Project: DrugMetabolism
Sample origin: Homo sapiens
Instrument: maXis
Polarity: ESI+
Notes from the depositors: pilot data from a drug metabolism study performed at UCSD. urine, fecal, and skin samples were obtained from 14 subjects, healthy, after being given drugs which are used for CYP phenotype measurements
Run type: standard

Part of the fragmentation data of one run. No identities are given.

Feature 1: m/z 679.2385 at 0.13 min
239.098;4%
267.056;3%
337.103;40%
338.112;15%
347.065;5%
364.883;3%
365.015;3%
365.135;100%
366.147;19%
367.139;6%
368.149;4%
382.829;3%
382.970;4%
420.981;5%
446.887;4%
454.954;4%
459.252;3%
478.985;3%
504.968;3%
509.076;5%
541.239;3%
551.111;4%
555.212;4%
562.912;4%
616.757;4%
622.025;4%
635.482;3%
675.854;4%

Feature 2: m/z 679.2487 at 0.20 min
284.917;5%
337.100;47%
338.106;18%
338.145;3%
339.109;8%
365.137;100%
365.978;3%
366.144;23%
367.155;4%
443.091;3%
449.114;3%
500.324;4%
501.066;3%
503.842;3%
558.802;3%
584.977;3%
620.930;4%
633.073;3%
637.337;3%

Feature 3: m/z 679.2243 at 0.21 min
135.002;3%
158.960;4%
216.922;5%
226.946;9%
270.984;6%
337.105;38%
337.149;3%
338.108;20%
338.964;5%
339.120;5%
362.930;4%
365.137;100%
365.176;9%
366.137;27%
367.143;3%
407.965;3%
448.814;5%
467.876;5%
556.842;4%
622.003;3%

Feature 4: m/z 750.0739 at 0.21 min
129.050;100%
132.905;7%
226.949;32%
228.069;7%
230.922;7%
270.965;5%
270.984;5%
272.989;10%
337.108;19%
338.112;6%
350.872;6%
474.920;7%
546.938;7%
578.804;6%
611.015;6%
616.369;6%
626.855;6%
644.014;29%
658.957;13%
670.860;10%
738.752;7%

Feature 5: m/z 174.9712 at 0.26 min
156.958;13%
170.960;6%
174.971;100%

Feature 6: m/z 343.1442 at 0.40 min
105.030;15%
137.131;3%
149.057;3%
163.074;100%
164.076;12%
186.161;3%
197.013;3%
203.019;3%
227.158;5%
238.888;3%
283.043;3%
304.907;3%
307.168;4%
319.038;3%
331.176;4%
333.154;3%
341.265;3%
341.291;4%

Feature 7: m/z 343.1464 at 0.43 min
105.029;26%
157.005;5%
163.074;100%
164.082;20%
219.145;6%
248.931;4%
283.029;9%
306.072;9%
313.202;5%
313.965;5%
314.984;5%
320.917;4%
325.276;5%
341.262;4%

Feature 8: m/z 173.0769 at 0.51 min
90.902;3%
102.967;4%
105.932;3%
109.063;5%
120.976;4%
125.962;5%
125.992;3%
128.948;16%
131.001;4%
136.947;3%
137.092;4%
143.994;7%
146.960;15%
149.984;3%
150.009;3%
151.009;3%
156.107;5%
167.969;4%
173.076;100%

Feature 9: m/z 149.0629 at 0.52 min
98.007;12%
105.029;100%
119.026;18%
121.065;21%
122.017;22%
146.026;16%

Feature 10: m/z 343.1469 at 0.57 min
105.029;17%
163.075;100%
164.079;27%
173.136;8%
231.992;6%
247.028;4%
251.761;6%
254.922;5%
261.907;5%
290.137;5%
300.982;6%

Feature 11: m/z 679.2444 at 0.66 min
105.029;3%
151.063;6%
212.028;5%
274.979;4%
317.061;5%
323.018;4%
332.982;4%
337.059;6%
337.103;51%
338.107;17%
352.899;5%
365.137;100%
366.137;11%
406.027;4%
417.076;5%
434.341;4%
439.530;5%
452.927;6%
512.911;4%
524.545;4%
551.172;4%
574.826;3%
585.947;6%
612.891;4%
622.028;7%
623.015;3%
637.058;3%
645.622;4%

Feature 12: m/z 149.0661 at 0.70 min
105.029;100%
132.000;11%

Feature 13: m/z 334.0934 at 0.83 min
149.031;3%
149.056;100%
150.061;13%
151.066;4%
319.285;2%
334.098;5%

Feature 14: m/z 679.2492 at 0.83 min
167.055;3%
243.095;4%
285.064;6%
337.106;84%
338.097;6%
339.093;5%
339.121;6%
365.060;3%
365.135;100%
366.138;43%
391.087;4%
398.961;3%
399.074;4%
402.030;4%
404.888;3%
461.084;3%
520.880;4%
530.929;4%
542.874;4%
602.998;4%
623.028;4%
677.074;4%

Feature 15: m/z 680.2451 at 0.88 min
243.096;5%
244.100;5%
295.103;5%
306.893;3%
337.106;43%
338.100;12%
354.087;5%
365.138;100%
366.143;18%
367.143;4%
392.870;4%
419.079;3%
442.862;3%
475.925;3%
487.811;3%
525.781;5%
532.907;6%
544.889;11%
550.926;5%
554.935;5%
558.136;4%
586.838;3%
622.028;10%

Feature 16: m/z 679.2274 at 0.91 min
270.958;4%
294.025;9%
337.105;57%
338.113;20%
365.137;100%
366.131;12%
366.153;9%
367.157;8%
385.151;5%
415.078;4%
487.133;7%
493.880;7%
510.911;5%
510.980;4%
516.905;9%
519.984;5%
530.865;4%
539.944;4%
545.712;7%
560.895;7%
584.954;4%
590.935;4%
594.765;4%
614.720;4%
622.037;9%
635.352;6%
637.989;5%

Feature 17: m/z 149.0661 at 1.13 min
79.049;25%
97.024;23%
105.031;100%
127.029;33%

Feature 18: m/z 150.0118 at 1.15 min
95.041;12%
105.030;100%
106.032;14%
130.961;12%
147.046;20%

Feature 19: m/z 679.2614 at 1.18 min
80.944;5%
181.009;5%
299.056;5%
334.859;6%
337.048;7%
337.106;59%
338.107;10%
339.117;3%
365.138;100%
366.107;4%
366.147;28%
367.151;4%
368.207;5%
401.849;4%
411.018;6%
455.161;4%
457.109;4%
480.870;6%
514.940;4%
534.468;4%
538.413;5%
549.006;6%
549.943;6%
559.809;4%
579.067;4%
603.047;4%
614.305;5%
622.034;6%

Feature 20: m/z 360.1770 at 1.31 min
148.042;9%
163.075;100%
164.078;14%
179.068;6%
221.117;6%
224.043;6%
237.029;6%
239.003;9%
250.086;7%
257.070;7%
312.664;5%
333.782;7%
334.909;7%
343.302;5%
347.199;9%
350.856;11%
357.225;6%

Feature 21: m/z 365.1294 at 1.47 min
149.025;89%
151.094;61%
169.081;50%
170.880;53%
191.022;50%
207.011;42%
224.162;55%
226.950;55%
237.036;84%
243.109;79%
243.140;45%
267.049;53%
268.968;84%
271.926;61%
275.082;84%
318.873;100%
362.124;45%
363.271;66%

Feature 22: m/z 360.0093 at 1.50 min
105.028;11%
141.001;11%
149.018;7%
163.074;100%
164.070;16%
164.986;9%
221.028;8%
226.929;9%
232.921;6%
233.079;9%
250.088;7%
303.920;10%
312.929;9%
316.906;9%
329.848;6%
331.929;6%
332.840;7%
345.260;8%
357.918;6%
358.034;5%

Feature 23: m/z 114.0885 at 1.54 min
90.942;21%
100.950;7%
114.089;100%

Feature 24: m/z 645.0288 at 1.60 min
149.055;100%
150.059;29%
164.914;30%
181.070;26%
294.987;21%
302.732;25%
315.119;25%
332.258;22%
333.132;21%
358.898;18%
365.143;28%
368.954;32%
407.491;35%
458.163;22%
472.809;22%
478.925;22%
486.841;17%
490.938;20%
500.753;20%
512.469;17%
520.327;24%
533.024;36%
536.916;35%
548.050;25%
557.137;24%
639.278;18%

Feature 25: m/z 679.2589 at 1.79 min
315.031;5%
337.102;92%
338.114;27%
340.160;5%
365.136;100%
366.136;20%
367.131;4%
405.091;5%
407.053;3%
415.930;4%
445.504;4%
465.702;4%
532.981;6%
555.823;4%
600.923;5%
631.764;5%

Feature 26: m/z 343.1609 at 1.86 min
105.037;7%
138.095;7%
141.091;5%
163.073;100%
164.075;18%
201.010;6%
234.110;11%
238.036;7%
249.119;9%
250.955;6%
269.047;8%
277.874;4%
283.037;9%
283.135;7%
289.142;8%
316.173;5%
329.891;8%
341.036;6%
341.181;7%

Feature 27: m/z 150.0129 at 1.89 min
105.026;100%
106.035;46%
132.102;27%
133.100;25%
137.023;30%
148.037;23%
150.014;56%

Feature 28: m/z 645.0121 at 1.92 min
149.057;86%
282.018;23%
293.125;18%
303.071;25%
311.262;29%
316.130;25%
318.982;25%
332.198;19%
337.105;100%
365.134;22%
390.453;23%
490.081;19%
528.768;33%
535.550;20%
536.235;18%
545.266;17%
552.707;21%
571.042;18%
584.533;18%
621.985;17%
622.037;34%
641.493;28%
645.007;80%

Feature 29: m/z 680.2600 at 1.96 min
309.022;4%
323.094;3%
327.170;5%
337.056;3%
337.103;28%
337.689;2%
338.101;2%
365.137;100%
366.133;18%
367.152;3%
369.210;3%
398.881;3%
399.103;2%
410.953;2%
473.225;4%
475.030;3%
503.088;2%
512.824;3%
518.040;3%
518.940;3%
521.071;3%
527.991;3%
548.916;3%
578.887;2%
580.914;3%
584.846;3%
589.020;3%
622.030;7%

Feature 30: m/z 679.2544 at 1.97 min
112.988;3%
233.079;3%
248.927;3%
312.955;3%
337.107;57%
338.029;4%
338.152;3%
338.831;4%
339.116;3%
365.134;100%
366.132;15%
370.178;3%
450.523;4%
456.003;4%
471.737;3%
480.804;3%
504.931;3%
506.940;3%
523.881;3%
565.822;3%
574.979;3%
582.018;3%
597.830;3%
601.157;3%
603.924;4%
605.020;3%
607.615;3%
628.365;4%
